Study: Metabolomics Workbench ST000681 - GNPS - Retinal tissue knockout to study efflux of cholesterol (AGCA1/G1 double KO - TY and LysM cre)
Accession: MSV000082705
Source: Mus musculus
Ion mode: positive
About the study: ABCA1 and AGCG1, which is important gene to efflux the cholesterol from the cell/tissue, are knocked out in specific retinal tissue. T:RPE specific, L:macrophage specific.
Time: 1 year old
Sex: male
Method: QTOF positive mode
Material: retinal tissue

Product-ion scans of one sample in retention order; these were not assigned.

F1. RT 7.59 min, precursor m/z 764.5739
764.578:9999
762.602:9716
685.437:2394
184.074:2308
102.129:1258
663.454:735
579.535:635
726.542:400
607.392:298
623.511:256
495.268:253
551.335:231

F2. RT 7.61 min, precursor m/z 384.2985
367.263:9999
367.279:7611
59.051:7557
175.131:5255
117.089:4009
302.150:3680
88.114:994
81.073:954

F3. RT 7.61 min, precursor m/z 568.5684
568.561:9999
149.024:9579
550.551:8188
150.026:7939
384.334:7353
151.029:6484
393.286:3813
284.295:3762
367.272:2359
168.039:1597
266.283:1390
281.165:1324
393.219:1238
167.031:1228
532.533:1009
302.130:954
169.037:812
367.244:598
151.142:537
175.134:455
302.152:434
302.315:434
393.313:372
280.177:314
121.101:275
212.160:273
280.162:209
263.149:203

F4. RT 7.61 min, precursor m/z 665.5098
609.397:9999
568.566:7937
553.335:6684
550.555:6558
497.270:4836
496.264:3747
552.332:2826
384.331:2372
284.293:2054
393.293:1874
150.026:1620
608.391:1532
149.023:1309
441.206:1298
440.202:1104
495.272:1007
367.266:961
151.029:885
439.205:737
266.286:707
384.149:552
568.351:506
383.129:449
648.541:444
532.536:367
384.305:365
385.146:357
551.521:338

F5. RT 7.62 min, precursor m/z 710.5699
565.555:9999
706.573:7807
665.468:4970
665.509:2832
609.403:1252
553.335:1055
497.273:768
568.567:673
710.572:584
496.272:518
552.330:511
550.550:284
365.306:264
314.286:247
393.295:227
608.389:227

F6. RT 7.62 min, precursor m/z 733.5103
565.553:9999
706.570:8885
592.575:5102
665.457:4783
665.511:3603
609.389:1175
553.337:902
497.272:812
496.273:693
710.557:661
568.570:615
609.415:614
552.332:546
71.063:509
184.072:505
365.307:455
710.594:440
393.291:413
675.552:374
550.559:368
340.293:366
710.641:348
394.298:325
342.308:290
591.561:251
341.288:207
339.287:207

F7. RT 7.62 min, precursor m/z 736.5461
733.587:9999
565.553:5927
592.575:5727
706.574:5488
665.484:4477
184.074:1327
609.394:729
341.299:640
497.275:599
591.572:582
568.560:548
340.289:516
74.098:512
710.573:466
393.290:414
553.340:412
365.308:401
693.567:398
185.077:392
342.297:385
552.329:377
710.685:312
550.556:311
710.537:284
394.306:230
339.290:218

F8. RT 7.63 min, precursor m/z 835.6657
835.661:9999
809.651:4780
750.580:1527
776.591:1306
802.576:1038
626.583:891
652.601:612
184.072:273
759.528:135
736.563:111

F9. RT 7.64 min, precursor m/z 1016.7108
1016.716:9999
790.633:9740
866.662:8427
835.661:5126
848.671:2661
651.536:2519
184.073:2477
792.558:1285
848.606:1100
776.594:669
809.648:598
652.606:277

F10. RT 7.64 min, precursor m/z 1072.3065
1072.308:9999
1016.715:5712
790.626:2470
866.662:1864
371.101:1465
445.120:1163
355.070:1093
835.658:1072
848.653:1017
1037.260:958
429.089:813
651.536:614
184.074:416
792.552:393
503.107:389
299.062:285
519.138:233
809.651:188
776.595:187
359.029:155

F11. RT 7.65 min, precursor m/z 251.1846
149.025:9999
59.054:9057
251.183:5580
57.075:2280
121.027:2213
209.183:2182
205.084:720
117.116:544

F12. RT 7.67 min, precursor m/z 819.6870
812.615:9999
804.587:2132
753.540:1575
629.547:1084
790.629:965
184.073:857
761.578:462
627.535:391
607.568:358

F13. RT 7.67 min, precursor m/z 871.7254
819.664:9999
812.613:9496
184.073:1794
804.591:1764
753.541:1194
813.680:867
629.547:684
790.636:667
761.589:635
871.729:387
627.544:331
607.573:322
185.079:273
186.079:221

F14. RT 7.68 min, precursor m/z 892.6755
892.679:9999
819.662:3779
812.614:3278
184.073:1723
834.600:1088
804.588:607
813.683:538
753.541:334
790.631:260
761.585:217
871.671:203
871.582:152
629.545:144
791.632:128
871.742:109
810.628:97
627.534:94
355.069:79

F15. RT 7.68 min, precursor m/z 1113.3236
892.679:9999
819.664:1371
812.613:1254
834.602:1226
1113.335:1214
184.074:963
892.575:325

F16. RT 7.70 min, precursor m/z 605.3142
605.317:9999
602.545:7260
562.559:3747
580.547:2622
264.270:1770
279.116:1442
301.143:1318
302.141:1229
335.177:1119
271.206:538
337.220:532
223.053:431
580.300:334
385.323:332
282.278:307
215.141:307
250.251:282
602.455:271
580.349:260
297.124:237
292.302:228
603.399:212
383.320:197
252.270:191
563.539:171
544.552:167
159.081:160
337.176:159

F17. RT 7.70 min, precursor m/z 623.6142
605.317:9999
602.546:4174
605.478:3596
562.558:2502
279.116:1664
580.544:1339
335.177:1189
623.618:1016
302.146:901
264.269:847
301.142:706
223.051:561
271.207:545
337.208:360
580.302:291
59.062:289
549.246:265
580.584:251
602.412:248
544.549:236
493.197:225
343.084:224
605.565:216

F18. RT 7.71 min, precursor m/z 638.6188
636.560:9999
601.517:9252
313.276:8651
363.291:7963
619.529:5839
605.318:2466
289.254:2190
602.551:1140
603.525:932
271.243:738
621.315:725
621.531:655
59.063:594
314.280:561
364.294:556
339.286:385
623.617:373
605.470:370
562.574:366
335.179:335
315.288:312
365.298:300
345.282:286
239.237:242
279.119:224
605.498:220
191.179:207

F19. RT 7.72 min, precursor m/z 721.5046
721.508:9999
663.455:7319
641.512:3503
607.393:2688
551.328:2285
495.263:1808
680.483:919
59.063:784
580.539:610
439.206:417
626.586:319
644.529:236
636.573:185
680.365:155

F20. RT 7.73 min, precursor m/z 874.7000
838.634:9999
816.650:6235
779.555:1578
655.562:1135
874.705:1084
184.073:430
633.580:319
653.545:273

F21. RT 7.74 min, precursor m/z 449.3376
301.141:9999
59.063:5327
449.339:1853

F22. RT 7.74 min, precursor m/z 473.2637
301.142:9999
449.340:3298
59.063:1208
473.263:1207

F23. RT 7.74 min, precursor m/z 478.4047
88.114:9999
301.142:6420
449.341:2458
473.267:1250

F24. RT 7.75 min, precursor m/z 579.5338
301.142:9999
264.270:8114
552.534:6586
579.535:4660
534.521:3808
282.278:1907
478.387:1297
449.339:1041
473.261:615
552.635:489
252.270:220

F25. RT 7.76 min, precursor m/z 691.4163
413.266:9999
301.141:4231
686.581:3200
691.414:2563
686.441:2510
660.556:2254
341.309:1925
579.539:1872
391.286:1396
149.024:1199
625.520:1003
313.272:931
669.553:812
677.582:660
643.538:632
600.530:544
534.521:536
411.965:470
279.158:461
552.553:409
600.488:375
339.277:367
359.262:345
473.274:344
677.454:338
205.087:310
552.522:291
167.035:285

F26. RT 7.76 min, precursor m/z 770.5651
413.265:9999
770.560:6635
691.528:4409
301.141:3423
686.438:1747
691.410:1543
686.578:1350
579.533:1306
660.555:1251
629.548:646
391.290:608
341.303:565
643.531:504
677.579:479
552.538:449
686.632:445
691.628:443
691.439:412
677.543:405
600.513:386
651.547:336
727.514:328
313.276:323
359.258:311
164.007:282
600.546:258
600.418:244
579.290:231

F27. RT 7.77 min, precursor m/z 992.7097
992.711:9999
842.665:2142
184.074:1048
824.627:513
770.564:270
683.601:210
842.565:113
691.530:109
413.266:98
627.533:60
691.420:53

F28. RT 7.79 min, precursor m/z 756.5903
756.582:9999
149.024:5200
391.285:2614
365.306:2351
392.292:989
279.159:808
615.562:648
167.033:515
337.274:463
475.299:373
697.481:366
492.326:258
146.980:197
551.509:179
492.523:170
488.305:166
420.320:157
492.393:152
573.476:139
184.070:128
363.167:123
615.597:108

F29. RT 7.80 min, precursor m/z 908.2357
806.637:9999
890.665:6987
908.234:5483
756.585:1610
371.102:1191
184.074:975
415.324:785
355.072:749
445.122:654
665.584:559
429.091:446
392.291:406
299.060:264
387.291:209

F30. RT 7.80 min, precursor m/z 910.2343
806.621:9999
908.236:7499
890.665:6074
910.238:5317
371.102:2495
355.068:2145
445.119:1322
756.589:1019
429.087:827
359.028:721
299.063:611
373.095:591
665.587:487
447.121:450
415.321:416
519.148:362
372.101:323
184.075:293
297.080:284
756.541:274
223.065:271
285.008:258
392.293:246
431.094:241
357.070:216
521.134:205
387.297:200

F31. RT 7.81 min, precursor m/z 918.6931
918.697:9999
806.628:5678
910.231:5600
908.230:4431
890.665:2917
184.073:1407
371.104:1406
355.072:1063
445.118:829
756.578:643
429.092:581
373.094:517
372.104:411
725.546:378
359.027:366
357.068:348
299.061:343
910.565:299
665.596:289
723.542:288
447.120:264
431.089:220
356.071:211
446.122:206
908.540:204
415.320:179
430.088:175
297.088:163

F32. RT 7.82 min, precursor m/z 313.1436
149.023:9999
91.056:4154
205.087:1831
57.073:1464
71.086:1101
313.147:809
257.250:795
57.036:460
81.073:377
257.262:367
109.102:318
67.060:312
137.095:268
59.059:234

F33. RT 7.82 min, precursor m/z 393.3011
149.024:9999
313.274:8886
150.026:5864
151.028:4233
385.276:3691
167.037:1226
313.148:1014
385.336:979
57.073:849
168.041:734
205.087:635
169.038:589
71.087:573
122.036:551
368.282:478
257.233:363
281.181:342
342.968:336
58.076:328
280.164:303
145.102:273
385.226:267
368.402:261
368.272:261
129.069:257
187.178:248
313.219:241
313.236:241

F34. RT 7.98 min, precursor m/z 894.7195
727.603:9999
618.514:4582
616.562:4277
644.534:3903
664.457:3252
617.513:2905
681.682:1191
361.273:786
184.074:737
608.406:733
727.489:727
681.487:657
387.291:532
496.270:456
617.576:417
552.339:390
449.365:307
667.529:293
727.692:234
836.622:226
667.504:224
686.466:220
551.325:217
681.639:214
495.266:204

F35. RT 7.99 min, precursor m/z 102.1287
102.129:9999
60.047:5820
60.083:2215
58.068:318
74.098:216
57.072:122

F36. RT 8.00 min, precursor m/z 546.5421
149.023:9999
150.026:8495
151.097:5673
151.030:5639
393.295:4116
337.222:1643
168.039:1567
281.162:1271
337.203:903
393.235:853
393.405:853
167.034:825
333.307:785
169.039:710
393.212:569
337.181:527
133.086:524
337.248:351
280.164:320
376.261:278
280.177:240
89.059:226
238.104:221

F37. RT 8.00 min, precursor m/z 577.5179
577.519:9999
546.540:3899
151.096:3391
150.026:3335
149.023:3215
393.286:2407
546.403:2231
337.214:1689
151.028:1622
169.035:1050
264.265:851
123.115:849
168.040:828
265.276:787
529.377:741
393.210:707
167.038:598
135.122:538
333.299:514
280.166:472
393.312:388
546.583:282
546.246:282
546.480:282
285.815:272
59.065:263
205.085:259
57.075:243

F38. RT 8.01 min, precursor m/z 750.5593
667.527:9999
750.556:6796
670.534:4699
668.527:1820
88.113:495

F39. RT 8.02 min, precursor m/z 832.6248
750.554:9999
832.620:9403
667.525:6000
668.526:3549
670.537:2304
776.554:1869
385.273:843
392.291:470
635.535:272
789.572:221

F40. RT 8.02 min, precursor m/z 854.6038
832.625:9999
750.561:4118
667.526:2644
776.558:2112
854.602:1544
668.533:1269
385.275:965
670.540:742
392.287:484
798.550:418
789.583:358
635.534:339
832.490:289
657.579:224

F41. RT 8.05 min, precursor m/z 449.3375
413.267:9999
59.063:7646
449.337:2654
149.023:2605
391.285:1909
301.145:718
279.161:354
411.958:216

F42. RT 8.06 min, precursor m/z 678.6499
628.606:9999
678.653:8168
262.254:5317
646.612:2817
59.063:1737
610.595:1254
264.269:1045
280.265:845
250.254:519
603.536:479
638.576:274
598.595:261

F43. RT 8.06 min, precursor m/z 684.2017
684.203:9999
678.652:4196
628.603:2876
429.090:2639
359.029:1101
355.071:1003
646.610:726
262.253:576
239.094:354
610.594:348
341.020:281
299.060:217
225.044:186
602.591:176
678.480:167
580.543:136
221.086:133
285.010:128
418.996:99
295.104:96
489.059:92
598.597:92
280.266:91
149.045:87
603.534:86

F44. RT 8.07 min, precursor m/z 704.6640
704.667:9999
684.204:3615
59.063:1918
429.089:853
628.606:725
678.652:723
359.030:582
684.507:381
355.071:252
646.619:188
684.547:166
239.095:98
602.585:96
184.074:82
610.592:81
299.063:78

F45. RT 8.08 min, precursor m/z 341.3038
317.120:9999
317.186:7953
152.060:3310
317.103:2635
274.979:2544
317.150:2048
293.934:1972
251.049:1823
240.129:1783
292.997:1313
265.065:1249
59.060:1137
57.071:1014
167.093:992
155.081:955
88.111:900
85.103:708
211.078:557
201.122:544
139.110:452
59.052:295
59.065:295

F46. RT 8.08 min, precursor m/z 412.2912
341.306:9999
341.097:9125
412.287:4829
395.262:4565
317.114:4253
59.054:3506
175.132:1994
152.062:1883
87.045:1808
395.280:1650
317.198:1406
59.064:1379
117.089:1164
317.163:1150
165.068:1106
341.200:1060
341.269:795
257.001:690
341.364:663
233.035:657
233.175:657
169.065:560
367.272:550
131.066:493
87.057:402
324.207:258
317.176:256
247.053:226

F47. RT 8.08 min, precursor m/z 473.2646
59.064:9999
473.263:8583
412.295:2861
395.259:2186
341.316:2041
341.103:1898
341.083:1373
395.282:1150
175.128:1148
413.270:1028
412.257:734
247.058:682
341.375:668
317.128:579
341.299:534
300.260:501
271.152:476
341.155:401
341.199:401
341.118:267
317.191:257
261.159:234
203.127:206

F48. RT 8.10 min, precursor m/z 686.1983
668.594:9999
663.454:3608
686.205:2447
642.579:2084
607.392:1284
551.328:999
495.266:797
391.284:765
668.507:644
680.663:607
279.157:357
149.024:340
431.085:337
602.590:308
680.491:251

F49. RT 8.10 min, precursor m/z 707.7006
668.591:9999
686.205:2851
663.458:2744
642.585:1593
707.694:889
391.287:886
551.332:804
607.396:787
680.653:704
686.579:644
431.087:519
686.457:482
495.277:460
279.164:351
429.085:288
341.303:271
88.113:265
149.024:249
361.026:247
359.031:224
430.098:223
602.583:218
355.072:213

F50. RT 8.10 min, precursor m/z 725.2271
668.597:9999
686.204:4863
663.457:3466
668.525:2505
642.581:2081
707.710:1080
607.397:923
495.266:842
551.318:820
686.575:777
707.566:603
707.683:585
686.521:536
602.582:529
391.288:476
341.315:470
431.087:423
680.654:402
707.627:365
686.439:317
59.064:305
680.468:292
279.160:280
686.601:277
669.548:276
707.449:271
551.350:268
184.073:267

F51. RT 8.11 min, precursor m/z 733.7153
668.593:9999
668.535:6078
686.208:4902
663.463:4560
733.710:2553
642.581:1681
707.687:1344
607.397:1311
88.114:1308
686.595:1269
707.655:1045
642.559:941
495.262:922
725.531:917
707.574:886
391.284:863
680.663:815
707.709:801
725.557:780
707.524:777
642.609:753
725.635:746
680.496:709
628.597:655
686.456:645
184.074:642
686.430:622
707.736:604
